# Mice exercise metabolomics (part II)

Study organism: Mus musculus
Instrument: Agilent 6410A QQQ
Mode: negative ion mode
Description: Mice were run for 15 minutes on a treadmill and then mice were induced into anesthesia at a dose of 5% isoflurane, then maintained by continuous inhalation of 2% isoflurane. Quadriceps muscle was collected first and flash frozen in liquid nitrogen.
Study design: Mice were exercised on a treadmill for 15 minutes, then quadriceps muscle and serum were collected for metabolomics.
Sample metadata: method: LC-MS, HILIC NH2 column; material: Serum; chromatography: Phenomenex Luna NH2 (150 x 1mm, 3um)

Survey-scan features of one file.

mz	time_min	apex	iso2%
330.921	30.92	1.6e3	-
314.909	30.92	1.2e3	-
177.044	30.92	1.2e3	-
364.891	30.92	1.2e3	-
259.922	30.92	6.5e2	-
271.161	30.94	8.5e2	-
274.054	30.95	1.2e3	-
192.073	30.95	7.3e2	-
331.108	30.95	6.6e2	-
234.925	30.97	1.8e3	-
162.844	30.97	7.7e2	-
143.111	30.99	1.7e3	-
339.036	30.99	1.3e3	-
389.023	30.99	6.7e2	-
332.917	31.02	8.7e2	-
326.032	31.02	7.5e2	-
134.898	31.04	1.9e3	-
263.057	31.04	1.2e3	-
257.928	31.04	1.2e3	-
256.238	31.04	1.0e3	-
143.108	31.05	2.0e3	-
209.938	31.05	1.5e3	-
292.896	31.07	1.0e3	-
644.961	31.07	8.0e2	-
230.988	31.10	8.5e2	-
262.068	31.10	8.4e2	-
121.033	31.12	1.1e3	-
230.992	31.12	8.6e2	-
280.986	31.12	8.4e2	-
160.843	31.12	7.8e2	-
174.959	31.14	1.2e3	-
214.919	31.14	8.4e2	-
130.995	31.14	7.5e2	-
162.845	31.14	6.9e2	-
196.909	31.15	7.7e2	-
195.036	31.15	7.2e2	-
444.981	31.15	7.0e2	-
253.022	31.15	6.7e2	-
265.150	31.17	1.6e3	-
287.914	31.17	1.3e3	-
135.974	31.17	6.7e2	-
199.809	31.19	9.9e2	-
330.975	31.19	9.4e2	-
396.865	31.19	9.3e2	-
211.933	31.19	7.2e2	-
241.218	31.19	6.6e2	-
227.207	31.20	1.5e3	-
129.096	31.20	1.4e3	-
327.020	31.22	7.6e2	-
248.047	31.24	1.6e3	-
256.241	31.24	1.4e3	-
313.913	31.25	6.6e2	-
311.911	31.27	9.0e2	-
332.918	31.27	7.5e2	-
160.845	31.27	7.2e2	-
284.271	31.27	6.9e2	-
271.087	31.27	6.5e2	-
171.142	31.30	1.9e3	-
208.074	31.32	2.0e3	-
195.813	31.32	1.4e3	-
234.006	31.34	8.3e2	-
345.090	31.34	8.2e2	-
356.998	31.34	6.5e2	-
234.927	31.35	1.9e3	-
325.019	31.35	1.5e3	-
330.925	31.35	1.5e3	-
136.892	31.35	8.1e2	-
259.925	31.35	7.3e2	-
280.990	31.37	9.1e2	-
327.024	31.37	7.2e2	-
326.039	31.40	8.8e2	-
173.962	31.40	8.6e2	-
289.915	31.40	6.6e2	-
233.930	31.42	1.7e3	-
130.997	31.42	9.9e2	-
195.816	31.44	1.6e3	-
248.047	31.44	1.5e3	-
274.057	31.44	1.2e3	-
177.047	31.44	1.0e3	-
196.908	31.44	8.0e2	-
271.091	31.44	7.7e2	-
162.845	31.44	7.0e2	-
193.058	31.45	1.6e3	-
235.185	31.45	1.4e3	-
209.074	31.45	1.2e3	-
115.083	31.47	1.7e3	-
121.035	31.47	8.1e2	-
211.937	31.47	7.0e2	-
263.057	31.50	1.0e3	-
211.068	31.50	6.9e2	-
143.110	31.54	2.2e3	-
180.993	31.55	8.7e2	-
214.918	31.55	8.4e2	-
162.842	31.55	8.1e2	-
326.031	31.55	6.5e2	-
350.860	31.55	6.5e2	-
271.162	31.57	9.6e2	-
130.997	31.57	8.9e2	-
160.845	31.57	7.6e2	-
330.921	31.59	1.5e3	-
